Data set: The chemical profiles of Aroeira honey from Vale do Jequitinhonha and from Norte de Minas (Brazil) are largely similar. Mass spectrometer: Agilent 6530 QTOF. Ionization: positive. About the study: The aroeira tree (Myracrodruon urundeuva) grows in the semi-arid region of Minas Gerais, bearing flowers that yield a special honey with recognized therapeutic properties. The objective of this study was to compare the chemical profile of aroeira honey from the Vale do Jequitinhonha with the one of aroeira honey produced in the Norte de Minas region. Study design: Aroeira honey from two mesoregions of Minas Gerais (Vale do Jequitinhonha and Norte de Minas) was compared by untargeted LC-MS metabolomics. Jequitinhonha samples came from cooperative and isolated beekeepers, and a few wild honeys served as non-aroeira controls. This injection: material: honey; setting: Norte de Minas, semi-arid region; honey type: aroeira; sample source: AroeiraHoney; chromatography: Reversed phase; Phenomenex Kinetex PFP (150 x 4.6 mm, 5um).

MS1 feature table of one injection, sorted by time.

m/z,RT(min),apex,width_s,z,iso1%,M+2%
381.999,3.38,1.3e3,3,-,-,-
254.103,3.38,1.2e3,3,-,-,-
122.096,3.39,3.4e3,4,-,-,-
313.087,3.39,2.3e3,5,-,-,-
149.062,3.39,1.8e3,6,-,-,-
180.067,3.39,1.4e3,3,-,-,-
428.170,3.39,1.2e3,4,-,-,-
152.070,3.40,2.7e3,5,-,-,-
109.944,3.40,1.9e3,3,-,-,-
381.100,3.40,1.3e3,14,-,-,-
158.155,3.41,2.1e3,4,-,-,-
102.129,3.41,1.7e3,6,-,-,-
231.084,3.41,1.4e3,8,-,-,-
353.303,3.41,1.2e3,15,-,-,-
274.131,3.42,1.5e3,4,-,-,-
136.062,3.42,1.2e3,19,-,-,-
327.069,3.43,4.1e3,10,-,-,-
388.160,3.43,2.0e3,8,-,-,-
133.927,3.43,1.7e3,17,-,-,-
314.121,3.43,1.7e3,8,-,-,-
363.117,3.43,1.5e3,14,-,-,-
186.971,3.43,1.4e3,11,-,-,-
195.066,3.43,1.2e3,5,-,-,-
116.070,3.45,5.2e3,5,-,-,-
180.102,3.46,1.7e3,8,-,-,-
140.958,3.47,2.2e3,18,-,-,-
316.998,3.48,1.6e3,8,-,-,-
125.023,3.48,1.4e3,42,-,-,-
329.170,3.49,1.6e3,3,-,-,-
278.123,3.49,1.3e3,8,-,-,-
263.131,3.50,1.2e3,8,-,-,-
289.091,3.51,1.7e3,10,-,-,-
347.146,3.51,1.5e3,4,-,-,-
377.087,3.51,1.3e3,15,-,-,-
102.948,3.51,1.2e3,8,-,-,-
303.105,3.53,2.1e3,6,-,-,-
254.995,3.53,1.7e3,18,-,-,-
316.996,3.53,1.4e3,27,-,-,-
110.009,3.53,1.2e3,14,-,-,-
240.124,3.56,3.4e3,10,-,-,-
122.966,3.56,2.4e3,5,-,-,-
315.158,3.56,1.8e3,23,-,-,-
223.061,3.56,1.3e3,7,-,-,-
122.097,3.57,2.9e3,3,-,-,-
393.298,3.57,2.7e3,39,1,34,-
329.173,3.57,2.6e3,8,-,-,-
315.155,3.57,2.0e3,6,-,-,-
273.188,3.57,1.4e3,2,-,-,-
366.108,3.57,1.2e3,10,-,-,-
340.139,3.58,1.6e3,21,-,-,-
294.101,3.59,1.9e3,4,-,-,-
124.040,3.59,1.3e3,12,-,-,-
100.933,3.59,1.7e3,38,-,-,-
199.058,3.59,1.4e3,20,-,-,-
232.132,3.60,2.7e3,22,1,22,-
279.160,3.60,1.6e3,20,-,-,-
305.076,3.61,1.2e3,6,-,-,-
361.170,3.62,1.9e3,4,-,-,-
441.298,3.63,1.2e3,29,-,-,-
289.093,3.64,1.5e3,6,-,-,-
392.194,3.64,1.3e3,10,-,-,-
244.943,3.65,1.5e3,9,-,-,-
436.192,3.65,1.2e3,8,-,-,-
279.158,3.66,1.4e3,8,-,-,-
304.073,3.67,4.6e3,34,1,24,-
312.131,3.67,1.5e3,5,-,-,-
256.082,3.68,4.2e3,10,-,-,-
168.066,3.68,1.2e3,12,-,-,-
315.088,3.69,2.4e3,7,-,-,-
265.024,3.69,2.0e3,8,-,-,-
296.075,3.69,1.5e3,8,-,-,-
226.072,3.70,2.2e3,12,-,-,-
140.961,3.70,1.5e3,4,-,-,-
280.137,3.70,1.4e3,9,-,-,-
244.940,3.70,1.4e3,6,-,-,-
140.986,3.70,1.8e3,36,-,-,-
167.033,3.70,1.6e3,24,-,-,-
392.190,3.70,1.5e3,6,-,-,-
294.101,3.70,1.4e3,5,-,-,-
259.082,3.70,1.2e3,7,-,-,-
303.108,3.71,2.5e3,5,-,-,-
126.969,3.71,1.2e3,11,-,-,-
198.113,3.71,1.2e3,11,-,-,-
319.037,3.72,1.3e3,6,-,-,-
219.048,3.73,1.7e3,51,-,-,-
167.996,3.73,1.7e3,8,-,-,-
179.073,3.74,1.3e3,7,-,-,-
100.933,3.75,2.0e3,25,-,-,-
137.047,3.75,1.9e3,9,-,-,-
252.088,3.75,1.7e3,8,-,-,-
309.057,3.75,1.4e3,8,-,-,-
127.072,3.76,1.4e3,40,-,-,-
259.079,3.76,1.3e3,14,-,-,-
271.082,3.77,1.8e3,21,-,-,-
381.100,3.77,1.3e3,14,-,-,-
258.133,3.77,1.2e3,11,-,-,-
374.144,3.77,1.2e3,5,-,-,-
116.071,3.78,2.1e3,11,-,-,-
123.044,3.78,1.3e3,8,-,-,-
122.966,3.79,1.9e3,4,-,-,-
356.155,3.79,1.2e3,14,-,-,-
276.144,3.80,2.0e3,12,1,25,-
124.039,3.80,1.6e3,11,-,-,-
353.307,3.80,1.2e3,6,-,-,-
330.157,3.80,2.0e3,12,-,-,-
109.944,3.80,1.9e3,4,-,-,-
140.956,3.80,1.6e3,9,-,-,-
379.181,3.80,1.2e3,10,-,-,-
121.029,3.81,3.4e3,10,-,-,-
122.097,3.81,3.0e3,3,-,-,-
289.094,3.81,1.3e3,5,-,-,-
315.158,3.82,1.4e3,4,-,-,-
241.945,3.83,2.1e3,69,-,-,-
265.025,3.83,1.7e3,8,-,-,-
169.006,3.83,1.4e3,12,-,-,-
280.105,3.85,2.3e3,30,-,-,-
279.159,3.85,1.7e3,24,-,-,-
125.024,3.85,1.4e3,7,-,-,-
113.060,3.85,1.2e3,8,-,-,-
329.171,3.86,2.1e3,12,-,-,-
298.119,3.86,1.2e3,5,-,-,-
258.137,3.86,1.2e3,4,-,-,-
381.144,3.86,2.5e3,63,-,-,-
263.077,3.86,1.8e3,4,-,-,-
116.931,3.86,1.5e3,11,-,-,-
312.131,3.87,3.3e3,16,1,24,-
152.071,3.87,2.4e3,8,-,-,-
339.128,3.88,2.8e3,18,-,-,-
180.976,3.88,1.3e3,10,-,-,-
303.105,3.89,2.8e3,7,-,-,-
275.111,3.89,2.5e3,12,1,32,-
120.954,3.89,1.9e3,45,-,-,-
150.982,3.89,1.3e3,6,-,-,-
267.059,3.90,1.9e3,9,-,-,-
219.051,3.90,1.5e3,3,-,-,-
254.995,3.91,1.4e3,13,-,-,-
167.998,3.91,2.1e3,5,-,-,-
140.960,3.91,1.8e3,7,-,-,-
223.062,3.91,1.2e3,17,-,-,-
305.075,3.92,1.4e3,12,-,-,-
468.185,3.93,1.2e3,14,-,-,-
141.958,3.93,1.2e3,28,-,-,-
303.145,3.94,1.4e3,3,-,-,-
204.057,3.94,1.4e3,7,-,-,-
270.097,3.96,1.8e3,12,-,-,-
379.176,3.96,1.2e3,4,-,-,-
392.197,3.97,1.2e3,6,-,-,-
265.023,3.97,2.1e3,17,-,-,-
293.064,3.97,1.4e3,10,-,-,-
246.088,3.98,3.6e3,8,-,-,-
137.046,3.98,1.7e3,6,-,-,-
174.102,3.98,1.2e3,8,-,-,-
116.977,3.99,5.3e3,51,-,-,-
263.077,3.99,2.6e3,15,-,-,-
330.091,3.99,2.2e3,10,-,-,-
137.965,3.99,1.4e3,10,-,-,-
138.965,4.00,2.8e3,23,-,-,-
244.942,4.01,1.5e3,20,-,-,-
109.944,4.02,3.3e3,3,-,-,-
122.965,4.02,2.0e3,5,-,-,-
122.097,4.02,2.0e3,5,-,-,-
149.059,4.02,1.7e3,15,-,-,-
319.039,4.02,1.5e3,8,-,-,-
125.928,4.02,1.3e3,7,-,-,-
324.142,4.04,2.2e3,16,-,-,-
105.035,4.04,1.2e3,7,-,-,-
314.121,4.05,1.4e3,8,-,-,-
116.931,4.08,1.3e3,7,-,-,-
126.966,4.09,1.3e3,9,-,-,-
358.150,4.10,1.7e3,19,-,-,-
186.969,4.10,1.4e3,3,-,-,-
240.124,4.11,3.5e3,7,-,-,-
167.035,4.11,1.5e3,9,-,-,-
100.957,4.12,2.0e3,24,-,-,-
244.943,4.13,1.5e3,25,-,-,-
152.981,4.13,1.2e3,7,-,-,-
258.133,4.14,1.6e3,9,-,-,-
267.060,4.14,1.6e3,8,-,-,-
271.082,4.14,1.4e3,20,-,-,-
340.140,4.15,1.5e3,3,-,-,-
348.100,4.15,1.4e3,14,-,-,-
150.981,4.17,1.4e3,7,-,-,-
149.062,4.17,1.3e3,4,-,-,-
486.197,4.18,1.8e3,16,-,-,-
414.141,4.18,1.5e3,21,-,-,-
308.112,4.18,1.3e3,11,-,-,-
275.111,4.18,2.9e3,8,-,-,-
308.114,4.18,1.2e3,4,-,-,-
238.979,4.19,1.7e3,6,-,-,-
192.975,4.19,1.2e3,11,-,-,-
138.969,4.20,4.3e3,11,-,-,-
113.964,4.20,4.1e3,11,-,-,-
161.002,4.20,1.2e3,4,-,-,-
337.045,4.21,2.5e3,10,-,-,-
172.953,4.21,2.2e3,7,-,-,-
188.999,4.21,1.8e3,9,-,-,-
126.949,4.21,1.6e3,12,-,-,-
162.998,4.21,1.6e3,6,-,-,-
219.049,4.21,1.2e3,9,-,-,-
217.003,4.22,1.9e3,5,-,-,-
